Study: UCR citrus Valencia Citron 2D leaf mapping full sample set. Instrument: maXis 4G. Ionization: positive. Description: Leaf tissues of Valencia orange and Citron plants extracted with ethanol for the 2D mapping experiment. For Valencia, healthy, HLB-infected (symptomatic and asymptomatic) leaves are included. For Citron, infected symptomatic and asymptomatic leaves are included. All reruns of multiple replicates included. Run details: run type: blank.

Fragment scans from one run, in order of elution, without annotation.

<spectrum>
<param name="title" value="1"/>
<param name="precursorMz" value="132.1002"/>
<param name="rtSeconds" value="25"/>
<x>85.063 86.056 86.094 88.036 130.018 130.040 132.101</x>
<relInt>5 8 100 19 8 12 49</relInt>
</spectrum>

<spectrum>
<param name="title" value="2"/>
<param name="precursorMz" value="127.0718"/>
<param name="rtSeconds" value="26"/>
<x>84.082 84.957 98.979 105.039 109.061 109.099 111.032 116.992 123.049 127.072</x>
<relInt>11 11 5 10 12 13 20 12 13 100</relInt>
</spectrum>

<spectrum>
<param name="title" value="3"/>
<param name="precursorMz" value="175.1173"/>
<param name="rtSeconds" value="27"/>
<x>116.071 117.030 128.072 128.107 128.938 132.996 152.010 158.094 175.117</x>
<relInt>18 15 9 8 9 9 7 5 100</relInt>
</spectrum>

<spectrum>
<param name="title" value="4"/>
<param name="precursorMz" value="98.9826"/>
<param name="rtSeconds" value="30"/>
<x>80.973 98.983</x>
<relInt>11 100</relInt>
</spectrum>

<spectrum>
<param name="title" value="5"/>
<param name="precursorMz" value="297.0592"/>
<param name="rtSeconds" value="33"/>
<x>85.031 105.031 117.058 128.058 149.045 168.110 175.003 183.918 203.014 215.076 231.047 239.017 256.002 279.049</x>
<relInt>16 100 7 8 6 12 11 12 12 15 10 6 13 6</relInt>
</spectrum>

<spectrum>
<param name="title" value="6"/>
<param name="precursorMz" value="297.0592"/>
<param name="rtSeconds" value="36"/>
<x>84.042 99.057 105.031 105.141 106.019 106.036 119.032 129.012 136.060 145.046 147.028 152.055 160.072 161.051 162.062 163.026 165.089 172.019 175.966 177.035 177.052 187.019 200.097 200.937 219.056 224.069 235.026 239.149 247.069 250.113 251.090 263.102 270.110 282.053 283.175 297.061</x>
<relInt>5 6 100 6 5 11 6 6 10 10 6 9 6 9 10 5 4 5 5 4 7 9 6 5 5 5 4 4 5 4 6 5 4 4 4 14</relInt>
</spectrum>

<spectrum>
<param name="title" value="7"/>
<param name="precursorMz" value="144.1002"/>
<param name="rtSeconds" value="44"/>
<x>89.041 105.037 132.960 144.101</x>
<relInt>14 9 5 100</relInt>
</spectrum>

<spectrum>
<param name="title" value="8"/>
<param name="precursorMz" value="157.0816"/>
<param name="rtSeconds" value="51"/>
<x>111.078 125.010 129.040 132.957 157.082</x>
<relInt>11 9 13 9 100</relInt>
</spectrum>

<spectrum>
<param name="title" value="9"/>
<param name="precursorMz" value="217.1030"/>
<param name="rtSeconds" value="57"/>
<x>94.978 105.033 115.035 132.098 173.134 178.086 180.954 181.124 183.104 191.055 193.079 199.125 207.038 209.066 217.106</x>
<relInt>10 10 12 15 12 9 7 13 8 10 9 9 8 14 100</relInt>
</spectrum>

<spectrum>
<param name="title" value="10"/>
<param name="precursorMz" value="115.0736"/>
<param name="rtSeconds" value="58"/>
<x>74.929 79.051 90.946 97.062 98.067 104.029 115.073</x>
<relInt>4 10 9 100 7 10 98</relInt>
</spectrum>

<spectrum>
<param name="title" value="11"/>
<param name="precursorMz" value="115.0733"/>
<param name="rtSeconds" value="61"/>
<x>83.046 90.946 97.049 97.064 115.075</x>
<relInt>9 8 8 38 100</relInt>
</spectrum>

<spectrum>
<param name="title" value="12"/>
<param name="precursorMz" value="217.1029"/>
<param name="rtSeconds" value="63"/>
<x>83.082 105.032 106.034 176.980 206.783 215.123 217.102</x>
<relInt>7 16 9 4 8 8 100</relInt>
</spectrum>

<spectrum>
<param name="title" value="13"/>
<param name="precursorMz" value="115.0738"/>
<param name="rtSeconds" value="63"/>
<x>97.062 108.959 115.073</x>
<relInt>40 11 100</relInt>
</spectrum>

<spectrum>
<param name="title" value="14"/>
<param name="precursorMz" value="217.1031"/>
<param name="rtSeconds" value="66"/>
<x>98.974 105.030 142.993 150.994 158.998 166.986 177.001 217.104</x>
<relInt>6 5 4 6 6 7 6 100</relInt>
</spectrum>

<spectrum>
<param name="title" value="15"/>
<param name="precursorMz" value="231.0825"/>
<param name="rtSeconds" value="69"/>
<x>86.095 127.039 146.083 152.952 155.902 188.052 190.992 214.013 219.068 231.080</x>
<relInt>10 7 10 11 10 9 14 12 13 100</relInt>
</spectrum>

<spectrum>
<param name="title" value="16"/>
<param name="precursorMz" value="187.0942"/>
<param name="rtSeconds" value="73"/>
<x>98.965 116.936 143.072 144.077 145.926 163.933 166.024 167.039 171.062 171.100 177.974 181.119 184.949 187.093</x>
<relInt>5 4 7 4 4 4 5 6 4 6 6 5 5 100</relInt>
</spectrum>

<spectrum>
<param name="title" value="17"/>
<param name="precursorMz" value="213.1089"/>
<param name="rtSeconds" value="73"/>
<x>113.093 128.000 143.994 170.046 173.016 173.049 177.053 188.967 213.107</x>
<relInt>11 8 7 11 6 8 7 5 100</relInt>
</spectrum>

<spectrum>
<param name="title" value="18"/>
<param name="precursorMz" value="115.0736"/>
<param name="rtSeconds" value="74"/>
<x>97.063 100.943 115.073</x>
<relInt>42 2 100</relInt>
</spectrum>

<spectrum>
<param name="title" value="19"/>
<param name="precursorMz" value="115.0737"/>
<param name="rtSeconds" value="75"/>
<x>90.945 97.063 98.066 105.035 115.074</x>
<relInt>2 45 3 2 100</relInt>
</spectrum>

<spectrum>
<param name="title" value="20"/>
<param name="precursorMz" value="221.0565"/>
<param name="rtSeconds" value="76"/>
<x>107.069 108.068 108.079 109.983 133.061 139.109 158.067 159.118 160.079 164.060 173.077 185.082 186.089 187.081 196.992 221.057</x>
<relInt>7 5 9 5 4 6 6 8 9 4 6 20 53 6 8 100</relInt>
</spectrum>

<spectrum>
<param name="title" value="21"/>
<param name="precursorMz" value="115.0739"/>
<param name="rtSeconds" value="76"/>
<x>97.063 115.074</x>
<relInt>56 100</relInt>
</spectrum>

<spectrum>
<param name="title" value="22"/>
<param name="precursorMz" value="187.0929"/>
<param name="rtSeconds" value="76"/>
<x>146.065 163.976 171.100 187.092</x>
<relInt>20 10 9 100</relInt>
</spectrum>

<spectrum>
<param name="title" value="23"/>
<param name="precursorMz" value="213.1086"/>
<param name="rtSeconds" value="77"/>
<x>105.035 115.962 116.063 152.058 169.084 176.099 202.068 213.108</x>
<relInt>10 7 8 10 5 6 7 100</relInt>
</spectrum>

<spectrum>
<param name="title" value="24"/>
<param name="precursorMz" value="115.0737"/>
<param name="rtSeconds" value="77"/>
<x>97.063 98.071 115.073</x>
<relInt>45 2 100</relInt>
</spectrum>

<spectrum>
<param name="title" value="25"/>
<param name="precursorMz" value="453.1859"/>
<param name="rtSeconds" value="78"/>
<x>131.075 140.031 159.027 159.067 160.073 161.082 162.089 176.069 177.046 187.050 199.084 202.080 205.131 217.073 224.982 226.086 230.074 249.036 251.003 286.007 313.080 322.979 324.998 337.036 337.090 339.055 364.140 368.087 389.221 394.141 409.130 421.099 424.147 445.095 451.092 453.188</x>
<relInt>6 5 5 4 52 12 5 4 5 4 4 10 14 4 4 7 6 4 7 3 6 4 4 5 4 3 6 4 4 5 5 4 4 5 5 100</relInt>
</spectrum>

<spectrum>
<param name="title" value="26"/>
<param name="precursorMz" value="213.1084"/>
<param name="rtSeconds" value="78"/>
<x>116.065 147.043 162.014 169.047 194.116 213.108</x>
<relInt>9 7 7 7 8 100</relInt>
</spectrum>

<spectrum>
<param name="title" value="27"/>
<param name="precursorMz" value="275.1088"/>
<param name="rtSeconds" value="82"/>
<x>83.044 111.080 112.076 112.115 115.075 143.008 149.986 163.083 188.067 190.105 216.132 217.106 240.087 247.045 249.942 253.061 256.108 258.157 259.092 264.968 275.108</x>
<relInt>9 5 7 7 4 7 4 8 6 6 6 9 5 11 4 7 5 4 5 5 100</relInt>
</spectrum>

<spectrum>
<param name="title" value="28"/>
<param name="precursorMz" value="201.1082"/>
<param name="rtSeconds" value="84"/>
<x>87.003 109.062 115.072 159.967 167.106 178.946 179.066 201.110</x>
<relInt>6 7 4 9 6 4 6 100</relInt>
</spectrum>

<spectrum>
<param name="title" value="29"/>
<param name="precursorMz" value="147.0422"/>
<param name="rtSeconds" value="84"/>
<x>118.977 119.046 129.055 131.960 147.044</x>
<relInt>8 16 7 9 100</relInt>
</spectrum>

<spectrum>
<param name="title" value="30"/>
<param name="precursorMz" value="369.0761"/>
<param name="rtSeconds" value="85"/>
<x>89.061 97.028 99.080 103.042 132.020 133.084 141.020 145.027 174.967 177.053 178.058 178.970 178.998 231.047 233.024 236.973 239.022 244.021 262.972 263.123 266.997 273.123 278.121 289.104 292.007 309.149 321.027 321.116 349.064 349.102 351.153 351.186 363.062 365.093 367.141 369.075</x>
<relInt>14 5 8 7 8 11 6 19 5 100 10 6 6 5 5 5 6 6 6 9 11 8 6 7 7 6 6 6 11 6 6 8 9 6 7 8</relInt>
</spectrum>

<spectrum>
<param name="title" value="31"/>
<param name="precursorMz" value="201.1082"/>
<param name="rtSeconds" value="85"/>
<x>91.051 97.057 142.965 154.048 159.956 176.967 183.104 201.109</x>
<relInt>10 14 5 8 9 17 5 100</relInt>
</spectrum>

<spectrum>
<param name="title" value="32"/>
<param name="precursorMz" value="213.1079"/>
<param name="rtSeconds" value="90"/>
<x>135.052 155.966 161.063 179.033 195.084 213.106</x>
<relInt>9 8 7 4 4 100</relInt>
</spectrum>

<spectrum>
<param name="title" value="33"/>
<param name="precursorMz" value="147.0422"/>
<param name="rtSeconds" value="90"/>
<x>88.023 90.959 91.054 118.036 119.045 120.043 129.075 131.046 131.967 147.043</x>
<relInt>7 10 24 15 19 10 10 9 7 100</relInt>
</spectrum>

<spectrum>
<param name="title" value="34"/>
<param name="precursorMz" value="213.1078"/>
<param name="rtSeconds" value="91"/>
<x>127.059 142.983 145.063 153.032 153.089 162.077 177.052 200.035 213.109</x>
<relInt>2 2 2 4 2 3 2 2 100</relInt>
</spectrum>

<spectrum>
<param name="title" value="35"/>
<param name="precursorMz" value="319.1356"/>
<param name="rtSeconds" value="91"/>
<x>105.022 107.035 120.051 140.044 143.000 145.108 163.074 171.099 177.046 178.052 187.100 187.135 193.116 194.139 217.082 218.953 231.075 261.127 272.964 273.168 277.158 299.103 319.135</x>
<relInt>6 6 7 10 9 6 6 19 8 7 5 6 4 6 5 4 6 13 4 7 7 4 100</relInt>
</spectrum>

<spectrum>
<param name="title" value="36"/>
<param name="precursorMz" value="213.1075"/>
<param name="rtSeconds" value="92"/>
<x>120.041 152.058 161.064 191.015 194.112 213.109</x>
<relInt>3 2 4 3 2 100</relInt>
</spectrum>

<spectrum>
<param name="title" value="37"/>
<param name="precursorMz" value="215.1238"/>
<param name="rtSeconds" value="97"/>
<x>111.072 139.073 143.088 155.069 185.062 186.063 197.115 213.106 215.124</x>
<relInt>1 1 1 1 2 1 1 2 100</relInt>
</spectrum>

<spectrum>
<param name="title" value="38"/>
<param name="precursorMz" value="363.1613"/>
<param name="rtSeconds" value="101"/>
<x>85.025 120.079 125.063 156.011 159.091 167.140 177.051 194.968 211.146 213.113 215.014 219.152 234.108 247.145 258.978 272.090 277.092 299.990 305.137 345.002 345.812 360.087 361.085 361.131 361.162 363.160</x>
<relInt>5 17 5 5 7 6 8 4 6 6 6 8 6 5 5 4 3 4 5 3 4 3 3 5 6 100</relInt>
</spectrum>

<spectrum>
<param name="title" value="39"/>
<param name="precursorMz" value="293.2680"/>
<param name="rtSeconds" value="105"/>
<x>91.052 111.115 112.119 129.126 130.128 147.136</x>
<relInt>7 100 12 57 6 6</relInt>
</spectrum>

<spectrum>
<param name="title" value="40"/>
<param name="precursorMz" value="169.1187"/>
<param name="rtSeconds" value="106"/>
<x>101.058 107.046 107.085 109.064 123.086 148.010 153.084 160.952 169.119</x>
<relInt>10 6 13 12 8 9 7 12 100</relInt>
</spectrum>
